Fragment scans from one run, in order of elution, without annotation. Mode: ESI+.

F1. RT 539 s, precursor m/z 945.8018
strong (>30%): 858.692
medium (5-30%): 184.072 844.678 945.797

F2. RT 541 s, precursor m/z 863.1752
strong (>30%): 184.073 575.502 589.485 827.702 844.675 845.682 858.691 859.695 863.172
medium (5-30%): 185.077 186.079 545.455 549.488 563.469 571.473 591.491 601.511 603.538 807.589 821.597 852.651 853.650

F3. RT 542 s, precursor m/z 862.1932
strong (>30%): 184.073 858.695
medium (5-30%): 185.078 186.076 549.503 563.471 564.469 573.492 575.490 577.515 589.479 591.502 675.625 676.629 689.639 691.655 826.721 827.710 844.663 850.710 851.683 858.961

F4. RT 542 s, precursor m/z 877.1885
strong (>30%): 184.073 858.695 859.694 872.703 873.712 877.190
medium (5-30%): 185.077 186.078 504.340 690.647 691.643 697.623 698.612 711.629 712.625 821.590 822.617 835.617 836.621 841.738 860.703 874.712

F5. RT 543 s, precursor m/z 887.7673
strong (>30%): 184.074 690.645 870.724 880.675
medium (5-30%): 185.077 186.078 573.483 574.492 588.463 589.487 590.473 590.495 599.502 614.483 615.494 616.495 821.608 836.617 852.709 879.715 884.684 885.728

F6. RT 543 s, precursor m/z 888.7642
strong (>30%): 853.728 888.754
medium (5-30%): 571.470 573.481 575.501 589.481 591.494 597.487 601.521 617.509 703.658
weak (<5%): 184.072 261.227 599.509 603.534 615.497 830.661 835.720 871.734 878.729 881.674 882.680

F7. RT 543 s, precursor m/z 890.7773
strong (>30%): 575.499 601.519 855.737 873.752 890.770
medium (5-30%): 573.488 591.483 593.514 599.504 617.512 837.724
weak (<5%): 184.074 313.271 337.273 576.504 577.510 592.505 603.534 619.532 832.694 872.714

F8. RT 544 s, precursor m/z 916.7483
strong (>30%): 858.691
medium (5-30%): 184.072 601.516 617.512 881.747 899.765
weak (<5%): 599.492 619.522

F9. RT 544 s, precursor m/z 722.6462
strong (>30%): 423.346 603.533
weak (<5%): 265.252 421.328 425.360 705.593

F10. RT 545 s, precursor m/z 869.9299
strong (>30%): 184.072 844.675 866.663
medium (5-30%): 613.481 664.633 684.586 686.606 810.593 835.620 845.686 851.742 860.684 865.701 867.662
weak (<5%): 504.339 683.587 689.677 807.585 807.607 859.688

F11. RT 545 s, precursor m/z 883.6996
strong (>30%): 872.709
medium (5-30%): 184.074 711.624 835.615 873.710 883.697
weak (<5%): 689.641

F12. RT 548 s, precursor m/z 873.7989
strong (>30%): 184.072 185.074
medium (5-30%): 124.999 609.467 870.924
weak (<5%): 86.097 184.961 608.463 690.646

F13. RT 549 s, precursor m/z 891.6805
strong (>30%): 856.745 891.684
medium (5-30%): 504.344 573.489 574.489 575.501 576.507 590.453 600.507 601.519 602.523 874.756
weak (<5%): 578.520 599.504 689.643 707.500 824.546 838.736 851.584 855.744 872.708 873.723

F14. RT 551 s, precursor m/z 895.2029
strong (>30%): 711.624 712.627 835.615 836.619
medium (5-30%): 146.982 689.640 690.647
weak (<5%): 892.831

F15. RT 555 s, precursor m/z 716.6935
strong (>30%): 601.518 716.697
medium (5-30%): 59.063 339.288 378.271 575.497 699.549
weak (<5%): 88.113 123.122 184.073 339.312 397.010 409.348 575.528 575.551 606.555 609.256 628.547 681.503 699.615 714.269 714.394

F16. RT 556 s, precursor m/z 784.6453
strong (>30%): 784.646
medium (5-30%): 184.073 264.269 321.207 337.243 395.352 504.348 590.454 604.603 696.582 766.657
weak (<5%): 390.280 579.518 586.590 591.474 600.464 601.524 622.618 643.599 702.622 725.503 725.534

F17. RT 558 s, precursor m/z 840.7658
strong (>30%): 549.486 551.503 840.759
medium (5-30%): 805.722 823.738
weak (<5%): 184.073 313.275 523.468 567.499 569.453 579.524 655.564 775.546 781.564

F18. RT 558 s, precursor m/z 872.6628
strong (>30%): 184.072
medium (5-30%): 125.000 608.462 869.923
weak (<5%): 86.098 184.961 504.342 687.627 689.641

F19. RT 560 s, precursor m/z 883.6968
strong (>30%): 872.708 883.707
medium (5-30%): 184.073 711.624 835.614 873.707
weak (<5%): 689.643

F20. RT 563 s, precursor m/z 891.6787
strong (>30%): 891.685
medium (5-30%): 504.346 575.504 576.507 578.523 590.454 591.495 592.501 601.518 602.520 604.538 617.509 618.513 620.533 856.747 874.755
weak (<5%): 574.497 577.512 594.517 603.536 689.643 872.707

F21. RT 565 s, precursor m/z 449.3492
strong (>30%): 59.063
weak (<5%): 350.336

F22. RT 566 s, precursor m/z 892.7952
strong (>30%): 575.502 577.517 601.517 603.534 857.757 875.764 892.789
medium (5-30%): 573.487 593.510 619.523 709.610 833.601 839.747
weak (<5%): 339.289 504.341 576.508 579.528 591.484 592.500 597.481 605.544 618.516

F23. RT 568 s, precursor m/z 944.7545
strong (>30%): 886.722
medium (5-30%): 184.074 909.786
weak (<5%): 599.501 601.515 627.536 629.547 885.625 927.792

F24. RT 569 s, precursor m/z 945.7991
strong (>30%): 858.693 887.726
medium (5-30%): 184.073 844.677 872.707 886.716 910.790
weak (<5%): 600.509 630.547 928.778

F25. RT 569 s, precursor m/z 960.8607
strong (>30%): 873.709
medium (5-30%): 184.073 872.704

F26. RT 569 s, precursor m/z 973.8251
strong (>30%): 872.707 886.724
medium (5-30%): 184.072

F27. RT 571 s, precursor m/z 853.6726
strong (>30%): 579.508 598.492 771.620 794.579 836.683
medium (5-30%): 59.063 482.423 555.455 556.432 571.498 578.546 580.495 580.514 588.513 597.475 600.498 670.608 810.603 818.633 818.655 836.656 850.912

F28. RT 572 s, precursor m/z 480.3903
strong (>30%): 88.114 89.116 339.290 480.397
medium (5-30%): 308.298 372.978
weak (<5%): 265.255 281.050 344.938 450.264

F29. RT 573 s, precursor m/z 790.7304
strong (>30%): 493.425 519.440 547.472 573.487
medium (5-30%): 491.410 545.456 575.503 601.519 605.550 773.664
weak (<5%): 237.222 263.238 517.424 521.457 549.489 755.653 788.167

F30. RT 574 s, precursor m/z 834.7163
strong (>30%): 575.502 603.534
medium (5-30%): 88.114 549.487 577.519 817.684
weak (<5%): 184.072 547.468 561.451

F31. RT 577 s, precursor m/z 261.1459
strong (>30%): 98.977 160.037
medium (5-30%): 54.990 83.002 99.980 99.991 140.005 141.004 141.035 159.032 159.996 201.021 220.087 226.187 244.110 244.159
weak (<5%): 140.000 160.014 201.061

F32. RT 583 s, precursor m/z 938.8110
strong (>30%): 938.810
medium (5-30%): 88.114
weak (<5%): 184.074 575.489 577.514 601.519 639.510 878.718 879.621 935.817

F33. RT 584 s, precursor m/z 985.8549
strong (>30%): 898.718 985.843
weak (<5%): 184.072 884.680 884.720 886.724 895.733 900.722 925.645 968.610

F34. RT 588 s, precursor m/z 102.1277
strong (>30%): 60.048 60.085 102.130
medium (5-30%): 58.068 74.099
weak (<5%): 53.004 57.074 59.903 72.083 84.085

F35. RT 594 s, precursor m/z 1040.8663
strong (>30%): 878.849 1040.881
medium (5-30%): 313.274 577.516 579.531 860.850 1022.889
weak (<5%): 311.263 339.290 341.303 573.476 574.501 604.610 622.599 640.620 783.669 784.677 900.753 987.746 987.784 1023.673 1030.862

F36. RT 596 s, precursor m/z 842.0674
strong (>30%): 184.072 768.713
medium (5-30%): 88.112 573.480 577.504 687.610 687.651 823.703

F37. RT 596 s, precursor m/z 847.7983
strong (>30%): 548.473 549.479 550.483 574.488 575.494 576.499 601.509 602.513 830.720
medium (5-30%): 546.458 547.468 551.492 552.497 572.474 573.482 577.508 578.510 600.506 603.524 604.528 760.581 812.707

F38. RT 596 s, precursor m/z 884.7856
strong (>30%): 587.498 599.497 867.728
medium (5-30%): 184.073 585.482 586.486 588.506 589.512 597.486 598.492 600.508 601.510 603.522 849.718
weak (<5%): 261.221 337.270 584.477 591.523 881.892

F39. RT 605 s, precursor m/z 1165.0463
strong (>30%): 1059.931 1165.044
medium (5-30%): 1058.928 1077.938
weak (<5%): 264.265 614.620 615.624 632.633 633.630 1076.938

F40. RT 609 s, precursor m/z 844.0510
strong (>30%): 184.073 659.602
medium (5-30%): 573.473 573.501
weak (<5%): 124.998 573.697

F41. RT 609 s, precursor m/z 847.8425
strong (>30%): 547.469 548.472 549.483 550.486 573.483 574.487 575.498 576.502 602.519 830.726
medium (5-30%): 263.236 313.273 551.499 552.506 577.516 578.518 601.516 812.716 845.048
weak (<5%): 237.221 264.240 604.533

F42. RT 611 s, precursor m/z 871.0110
strong (>30%): 184.073 551.506 573.488 575.507 597.489 599.500
medium (5-30%): 263.238 547.477 549.487 571.479 577.514 601.518 603.526 853.727 855.738
weak (<5%): 605.544 853.697

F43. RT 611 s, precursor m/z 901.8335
strong (>30%): 600.506 601.511 602.517 603.525 604.528 884.767
medium (5-30%): 184.074 599.501 866.753
weak (<5%): 263.236 264.240 265.247 339.284 605.540 606.541 883.759 898.903

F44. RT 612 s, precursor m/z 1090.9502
strong (>30%): 1072.944 1090.961
medium (5-30%): 646.647
weak (<5%): 264.269 628.639

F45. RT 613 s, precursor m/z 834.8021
strong (>30%): 537.487 561.487 563.503 575.502
medium (5-30%): 535.472 547.473 549.487 577.518 589.518 817.729
weak (<5%): 263.237 551.503 832.087

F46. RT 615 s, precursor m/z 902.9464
strong (>30%): 601.512 602.519 603.524 604.532 605.536 885.768
medium (5-30%): 184.073 600.505 606.541 867.762
weak (<5%): 577.515 607.545 629.519 899.907

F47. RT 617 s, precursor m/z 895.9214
strong (>30%): 88.114
medium (5-30%): 89.117 116.146 184.072 576.505 712.624 836.614 892.839

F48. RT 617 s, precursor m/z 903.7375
strong (>30%): 602.519 603.525 604.529 605.540 606.542 886.776
medium (5-30%): 601.511 623.499
weak (<5%): 184.074 621.488 816.644

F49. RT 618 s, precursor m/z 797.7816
strong (>30%): 523.471 524.475 552.505
medium (5-30%): 551.502
weak (<5%): 724.698

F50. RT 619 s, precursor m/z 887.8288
strong (>30%): 587.501 588.505 589.517 590.521 600.505 602.522 870.759
medium (5-30%): 184.073 574.488 576.506 591.532 592.537 599.500 601.516 603.530 604.534 614.521 616.536 852.754
weak (<5%): 573.487 615.533 884.944

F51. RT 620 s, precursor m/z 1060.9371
strong (>30%): 1060.933
medium (5-30%): 549.498 575.494 874.770 874.791
weak (<5%): 169.971 187.006 204.026 230.152 264.264 264.276 575.514 603.529 828.798 1000.686 1026.748 1042.944 1043.743

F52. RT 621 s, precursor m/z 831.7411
strong (>30%): 551.501 575.498 831.735
medium (5-30%): 549.489 577.517 690.645
weak (<5%): 184.073 263.231 313.274 501.465 603.527 716.672 730.577 813.708 813.733

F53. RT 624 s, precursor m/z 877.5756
strong (>30%): 576.504 577.510 578.515 579.523 580.526 602.520 603.525 604.528
medium (5-30%): 575.498 601.515 605.538 606.539 860.767
weak (<5%): 264.239 265.247 574.487 842.751 859.767 874.982

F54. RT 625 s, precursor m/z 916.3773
strong (>30%): 611.878 612.885 613.891
medium (5-30%): 610.870
weak (<5%): 614.895

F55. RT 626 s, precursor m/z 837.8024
strong (>30%): 538.490 563.502 564.506 578.522
medium (5-30%): 537.486 549.487 550.490 551.502 552.506 565.517 566.520 577.518 592.536
weak (<5%): 536.475 591.533 820.743

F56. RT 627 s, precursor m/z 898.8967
strong (>30%): 599.501 601.517 881.751
medium (5-30%): 184.073 603.535
weak (<5%): 263.237 577.516 625.513 863.741

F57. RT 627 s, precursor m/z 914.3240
strong (>30%): 914.324
medium (5-30%): 601.515 609.866 610.868 611.877 612.880 615.532 617.548 897.786
weak (<5%): 184.073 589.525 591.536 592.532 599.505 603.529 608.854 608.877 613.885 614.884 627.533 629.551 879.762

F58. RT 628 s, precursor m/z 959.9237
strong (>30%): 88.114 872.707
medium (5-30%): 89.116 102.128 184.073
weak (<5%): 100.113 103.132 844.674 858.691 901.738 956.821

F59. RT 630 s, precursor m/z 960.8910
strong (>30%): 102.129 960.890
medium (5-30%): 88.114 873.711
weak (<5%): 89.117 184.074 872.709 957.821

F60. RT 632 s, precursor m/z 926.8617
strong (>30%): 603.531 605.548 625.517 627.532 909.781
medium (5-30%): 287.235 289.252 339.289 577.518 579.532 599.499 601.512 629.549 653.545 891.777
weak (<5%): 203.179 269.225 271.242 341.300 631.564

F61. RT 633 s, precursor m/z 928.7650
strong (>30%): 601.516 629.547 631.563
medium (5-30%): 184.073 603.532 627.529 911.798
weak (<5%): 604.534 605.541 606.553 607.554 628.537 893.791

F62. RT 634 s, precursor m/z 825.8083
strong (>30%): 551.502 552.506
weak (<5%): 524.475 580.539 752.724

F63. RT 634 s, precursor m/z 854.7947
strong (>30%): 854.793
medium (5-30%): 553.506 554.512 555.516 578.522 579.524 580.525 581.532
weak (<5%): 550.513 551.503 552.501 577.516 582.540 583.542 837.767

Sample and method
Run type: pooled QC
Data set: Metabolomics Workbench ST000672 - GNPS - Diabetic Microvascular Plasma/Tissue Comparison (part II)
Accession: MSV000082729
